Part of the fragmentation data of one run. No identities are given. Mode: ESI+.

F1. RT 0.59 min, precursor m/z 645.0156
184.0411	41
257.1418	46
321.2069	37
400.2313	67
401.0758	78
430.1393	72
431.0399	41
437.0190	85
472.7206	43
510.7590	41
523.7590	46
569.1467	43
582.7766	74
645.0112	100

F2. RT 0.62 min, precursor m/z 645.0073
119.0172	76
233.0769	55
271.2060	55
347.1109	53
405.9331	55
423.0165	55
469.8566	68
486.6530	92
525.0206	66
537.3264	87
539.2812	55
543.7861	97
568.3160	100
592.5665	66

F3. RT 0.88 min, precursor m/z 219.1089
84.9582	22
195.9708	31
196.9188	30
196.9577	19
215.9264	25
217.1041	100
219.1068	58

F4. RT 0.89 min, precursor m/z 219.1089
175.0573	21
194.9427	16
200.9175	16
217.0827	22
217.1044	100
219.1074	55

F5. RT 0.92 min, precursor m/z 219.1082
161.0106	21
171.9370	13
176.9218	16
176.9441	19
196.9236	12
213.9792	17
214.9300	18
217.0806	19
217.1045	100
219.1051	68

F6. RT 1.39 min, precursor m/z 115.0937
79.0522	36
90.9417	29
96.0832	40
110.9516	50
115.0957	100

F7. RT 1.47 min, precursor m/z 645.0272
115.0362	57
163.0612	74
259.2225	100
291.9188	76
323.2305	55
354.8157	74
422.7739	57
458.8249	43
493.2499	45
512.1572	45
584.7153	71
605.8865	43
610.6680	55
633.0315	45

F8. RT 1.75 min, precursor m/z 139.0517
95.9773	10
98.9749	6
104.0305	9
113.0362	7
116.0146	7
126.0341	7
126.0481	8
127.0318	8
128.0359	6
136.9568	9
139.0513	100

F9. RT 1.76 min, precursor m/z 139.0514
80.9369	7
91.0248	6
95.9722	3
104.0281	4
113.0364	17
113.9531	4
116.9635	5
126.0451	20
126.9656	5
139.0522	100

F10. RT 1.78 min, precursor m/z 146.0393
98.9858	8
108.0331	9
114.9736	6
117.0399	7
117.9589	5
122.0208	6
125.0256	5
125.9832	6
126.0448	24
128.0666	6
128.9447	6
134.0341	5
142.9494	6
146.0412	100

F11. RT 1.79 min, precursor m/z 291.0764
179.0001	6
189.0378	7
203.0268	10
245.0333	7
247.0897	9
248.9368	9
249.0425	12
251.0810	6
265.0925	11
268.9919	7
273.1816	7
289.0883	100
289.1637	10
291.0795	25

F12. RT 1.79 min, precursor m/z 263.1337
189.0116	2
261.1293	100
263.1351	36

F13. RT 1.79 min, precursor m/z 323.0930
136.0849	4
145.0180	7
160.9884	4
189.0448	7
207.0577	6
220.8456	5
224.8690	4
233.0689	25
245.8836	4
251.0813	20
260.1139	5
261.2239	4
277.0954	100
278.0941	8

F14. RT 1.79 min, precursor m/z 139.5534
112.9408	18
118.9999	17
125.9650	20
126.0435	100
135.0490	38

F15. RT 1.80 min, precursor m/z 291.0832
133.0135	8
163.0263	7
207.0525	6
221.9410	8
229.0728	6
231.0886	16
232.0863	6
235.9077	6
251.0871	6
265.8851	7
274.8235	9
289.0338	12
289.0891	100
289.1520	7

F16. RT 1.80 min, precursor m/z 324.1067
84.9591	6
145.0145	6
163.0242	11
172.9794	7
189.0401	6
207.0578	20
233.0695	20
236.0697	6
251.0770	12
277.0449	6
277.0950	100
278.1025	20
279.1037	11
295.1041	13

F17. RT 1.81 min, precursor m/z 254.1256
87.0442	8
89.0579	71
102.9544	7
103.0374	77
119.0726	7
121.0835	15
122.0771	6
131.0701	16
133.0841	68
140.1381	6
147.0612	8
177.1045	9
207.1215	34
239.1474	100

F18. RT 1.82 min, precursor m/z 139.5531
81.9142	26
85.0640	15
95.0247	20
104.0290	25
115.9678	32
116.9729	33
126.0439	100
135.0492	30
137.0140	19

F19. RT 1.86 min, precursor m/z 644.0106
292.9473	9
341.2334	7
343.3528	16
467.1890	8
468.7948	8
486.9322	8
567.4355	11
578.2296	12
586.9473	12
602.6741	8
617.1360	9
640.9236	11
641.0109	18
644.0110	100

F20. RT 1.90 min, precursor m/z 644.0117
243.9484	10
274.9750	6
277.0511	9
330.4043	8
415.9067	8
478.9943	12
494.8471	8
524.9819	11
527.3925	8
535.7537	6
562.0131	6
626.6386	8
629.0414	9
644.0076	100

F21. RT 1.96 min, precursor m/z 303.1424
160.9391	10
163.1425	6
196.8984	6
210.1197	7
210.8946	9
218.9983	7
245.8982	5
251.0507	5
267.0233	9
280.0221	7
285.1080	9
297.0363	9
303.1405	100

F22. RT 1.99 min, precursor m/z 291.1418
83.0168	11
190.0402	5
247.0900	11
256.8335	8
259.1173	46
260.1228	16
270.9284	11
276.0155	9
291.1412	100

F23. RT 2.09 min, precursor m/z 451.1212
99.9848	5
108.0906	5
239.0840	9
261.1279	5
277.0888	8
281.9646	5
284.1161	5
328.2019	6
332.1825	5
337.2072	5
356.3343	5
412.9624	6
439.5185	6
451.1261	100

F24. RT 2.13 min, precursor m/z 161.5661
102.0518	6
104.0310	10
113.0354	12
117.0359	14
118.9973	12
124.9897	7
126.0430	47
128.9571	7
135.0499	6
139.0511	100
145.0158	41
146.0304	12
148.0560	16
152.0574	7

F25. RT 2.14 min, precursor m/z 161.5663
100.0268	13
100.9895	11
104.0312	26
108.8967	13
113.0354	21
117.0364	18
126.0438	55
127.0002	8
135.0483	22
139.0514	100
139.9829	11
145.0170	43
148.0563	36
151.0596	10

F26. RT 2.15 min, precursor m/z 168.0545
84.9588	8
91.0195	1
100.9908	2
113.0322	2
115.0064	2
117.0361	3
121.0668	2
125.9855	3
135.0495	2
139.0523	15
145.0161	2
146.0416	5
148.0560	5
168.0540	100

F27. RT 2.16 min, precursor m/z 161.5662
87.0428	28
100.9903	34
113.0331	28
116.9852	17
117.0422	27
126.0420	100
127.9640	9
138.0405	14
138.9683	13
139.0497	82
139.1512	11
139.9815	24
145.0190	45
148.0515	15

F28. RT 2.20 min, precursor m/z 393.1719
111.0935	6
145.1082	6
218.0324	6
256.9185	5
273.0620	6
278.8119	8
280.8551	11
303.1755	8
329.1786	6
353.9268	9
368.8907	10
391.1475	7
391.1861	7
393.1723	100

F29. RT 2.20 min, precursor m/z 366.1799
133.9920	14
140.9972	14
208.9787	14
209.1195	17
223.1057	14
230.0704	14
264.0485	16
296.0462	15
301.1357	16
323.9854	22
337.8558	16
347.1672	100
349.1669	20
366.1815	40

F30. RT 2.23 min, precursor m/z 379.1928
115.9553	6
178.9026	6
225.9661	9
241.0515	6
249.9971	8
279.1248	6
286.9102	6
299.1571	6
305.1546	6
311.9780	6
347.9854	7
362.1501	7
377.1354	27
379.1925	100

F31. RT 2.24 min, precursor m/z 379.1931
99.9848	5
161.1356	6
177.1125	5
203.9743	5
239.0292	6
287.1389	5
295.1923	6
315.0306	5
321.1366	6
360.0053	5
361.1457	15
377.1420	45
377.1973	5
379.1913	100

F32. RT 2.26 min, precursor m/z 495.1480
131.0843	3
195.0622	4
262.1266	3
264.0312	3
375.1976	10
376.1335	3
395.1995	3
413.9881	3
415.1958	3
421.1876	3
490.9791	3
493.1650	4
493.2260	4
495.1469	100

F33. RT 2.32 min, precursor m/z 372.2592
89.0598	28
104.0351	7
133.0854	22
145.0979	7
157.8507	12
175.0552	12
177.1157	10
221.1393	7
265.1649	7
327.2036	87
328.2013	18
351.1595	11
367.9450	5
372.2562	100

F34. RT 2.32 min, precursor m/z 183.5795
97.9673	14
117.0381	5
124.9864	4
126.0426	15
139.0504	41
141.9612	11
145.0163	20
148.0553	11
159.9706	7
161.0641	100
162.0650	11
163.0278	6

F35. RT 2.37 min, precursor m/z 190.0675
126.0409	10
128.0184	5
129.0838	5
130.0475	5
130.9742	4
139.0534	10
145.0195	5
146.0421	13
158.9966	5
161.0638	24
161.9795	3
167.9722	5
168.0544	12
190.0679	100

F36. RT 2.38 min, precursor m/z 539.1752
239.0901	6
299.1257	5
343.8093	3
375.2025	5
410.8063	3
419.2253	21
420.2302	7
451.0217	4
459.2240	5
471.0330	4
471.9190	4
498.4858	3
508.2552	6
539.1746	100

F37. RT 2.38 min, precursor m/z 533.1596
189.0414	7
233.0679	9
283.1678	5
327.1404	5
346.9683	6
365.1523	7
389.9786	6
409.1718	7
437.1543	7
437.2324	100
438.2388	21
453.2028	19
531.1974	16
533.1588	40

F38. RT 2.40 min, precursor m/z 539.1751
124.9986	2
184.1046	2
195.0611	2
331.1643	2
375.1965	4
393.7101	2
418.9502	2
419.2264	17
437.2519	2
459.2217	3
497.9292	2
537.1473	3
537.1904	6
539.1750	100

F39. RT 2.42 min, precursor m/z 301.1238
81.0686	11
88.0445	5
121.0993	8
154.9416	10
163.1019	10
206.0611	11
207.0825	11
219.1789	6
222.8879	14
237.9094	8
239.1015	7
242.0892	6
255.9542	7
301.1216	100

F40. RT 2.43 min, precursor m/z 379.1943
85.0990	10
200.8921	9
221.0212	13
226.1118	9
252.1200	15
258.8785	8
269.0793	9
289.1130	8
319.9948	9
347.0294	11
348.9029	12
369.0517	12
377.1640	11
379.1946	100

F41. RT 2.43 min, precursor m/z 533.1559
175.0979	12
233.0711	15
303.1154	11
323.3643	11
408.9980	7
437.1393	11
437.2374	100
438.2436	22
451.2162	17
453.2018	10
502.8819	8
514.9558	8
517.2880	9
533.1592	62

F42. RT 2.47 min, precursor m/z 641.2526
89.0578	14
133.0847	22
156.0117	10
177.1122	8
221.1390	3
271.0314	11
371.2272	100
372.2303	18
373.2324	2

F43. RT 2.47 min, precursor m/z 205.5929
89.0594	4
100.9878	6
117.0394	5
119.0011	6
126.0447	7
139.0508	33
145.0174	17
148.0526	4
152.0599	5
156.9814	4
161.0651	77
163.0266	25
183.0769	100
189.0430	34

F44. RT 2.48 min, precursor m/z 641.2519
89.0584	12
133.0852	20
156.0114	9
177.1110	9
271.0327	12
371.2274	100
372.2314	16
373.2334	3

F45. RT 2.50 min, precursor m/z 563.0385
128.0822	4
271.0310	5
271.0801	4
272.0284	6
293.0134	100
294.0107	9
295.0112	15
296.0095	6
305.0721	4
311.0255	6
321.0553	4
435.1302	4
481.2600	54
482.2717	19

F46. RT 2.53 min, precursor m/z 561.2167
81.0668	5
218.9467	5
268.3156	5
439.2682	5
464.4470	7
476.2532	6
481.2603	100
482.2632	28
483.2766	5
504.2705	9
510.5828	7
516.9620	5
559.2606	11
561.2132	5

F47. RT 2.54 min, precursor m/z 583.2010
155.0591	5
177.1103	6
383.4340	4
399.9306	5
445.1651	5
463.2488	13
480.5644	5
481.2655	7
517.5599	6
532.7967	5
560.0612	5
567.2891	10
581.1807	4
583.1979	100

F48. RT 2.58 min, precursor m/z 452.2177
89.9712	3
105.0714	3
240.9367	3
324.9862	3
373.0298	4
403.7212	3
407.1959	9
408.1901	5
452.2176	100

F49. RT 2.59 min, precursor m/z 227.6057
139.0519	23
145.0163	11
152.0583	4
161.0649	41
163.0291	15
174.0726	19
183.0778	43
184.0855	5
187.0240	5
189.0422	41
205.0383	5
205.0916	100
206.0921	10
207.0543	32

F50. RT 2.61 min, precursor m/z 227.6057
139.0513	10
145.0160	32
148.0608	5
160.9573	4
161.0644	24
163.0291	15
174.0757	7
181.0376	4
183.0799	19
185.0750	6
189.0439	17
205.0910	100
207.0537	25
208.0570	4

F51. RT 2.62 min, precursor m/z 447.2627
89.0584	23
103.0379	41
133.0850	28
147.0658	4
175.0961	5
177.1118	19
221.1382	5
235.1182	9
279.1432	6
393.2086	19
429.2325	100
430.2382	28
431.2409	4
447.2632	18

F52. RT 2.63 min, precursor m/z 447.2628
89.0579	35
103.0372	38
133.0850	25
147.0647	8
177.1108	16
191.0928	6
235.1158	7
383.2245	6
393.2090	21
411.2195	10
429.2319	100
430.2339	15
431.2379	5
447.2652	11

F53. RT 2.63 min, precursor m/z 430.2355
87.0431	11
89.0580	45
103.0374	37
131.0675	7
133.0853	68
134.0881	7
147.0647	8
175.0952	6
177.1108	23
191.0918	7
221.1410	11
383.2239	6
415.2527	100
416.2615	14

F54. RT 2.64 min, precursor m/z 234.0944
138.0238	10
139.0510	12
147.0391	8
148.0565	8
160.9865	13
161.0625	25
168.0656	11
181.0619	17
183.0756	8
195.0557	7
203.0786	11
205.0923	21
206.1046	9
234.0938	100

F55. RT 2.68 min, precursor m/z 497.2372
495.2406	100
497.2362	91

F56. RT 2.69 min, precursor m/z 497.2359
495.2412	70
497.2358	100

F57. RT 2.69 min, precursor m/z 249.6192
89.0574	7
139.0506	13
145.0156	20
161.0635	27
163.0268	11
174.0719	14
183.0781	27
189.0429	38
196.0866	13
205.0899	42
207.0540	24
218.0958	6
227.1031	100
233.0699	43

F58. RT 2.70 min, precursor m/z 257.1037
89.0574	17
138.0330	40
147.0361	62
160.0458	19
160.9874	17
179.0020	18
182.0571	12
204.0718	44
205.0161	24
205.0836	14
231.0310	18
235.0905	12
249.0420	21
257.1034	100

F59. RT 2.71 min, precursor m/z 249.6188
100.9935	5
139.0519	14
145.0174	32
148.0576	5
152.0578	8
161.0663	26
163.0252	10
183.0781	30
189.0429	31
196.0852	19
205.0936	29
207.0522	22
227.1048	100
233.0694	60

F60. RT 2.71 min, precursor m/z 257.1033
89.0590	19
137.0350	9
138.0326	27
139.0520	21
147.0373	40
158.9729	12
160.0450	24
182.0571	28
204.0759	25
205.0934	23
226.0827	10
227.1033	24
249.0387	15
257.1035	100

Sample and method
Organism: Homo sapiens
Acquired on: maXis
Study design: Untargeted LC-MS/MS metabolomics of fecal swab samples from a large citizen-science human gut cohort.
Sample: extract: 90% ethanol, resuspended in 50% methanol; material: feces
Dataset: AmericanGut3K dataset
Keywords: Fecal
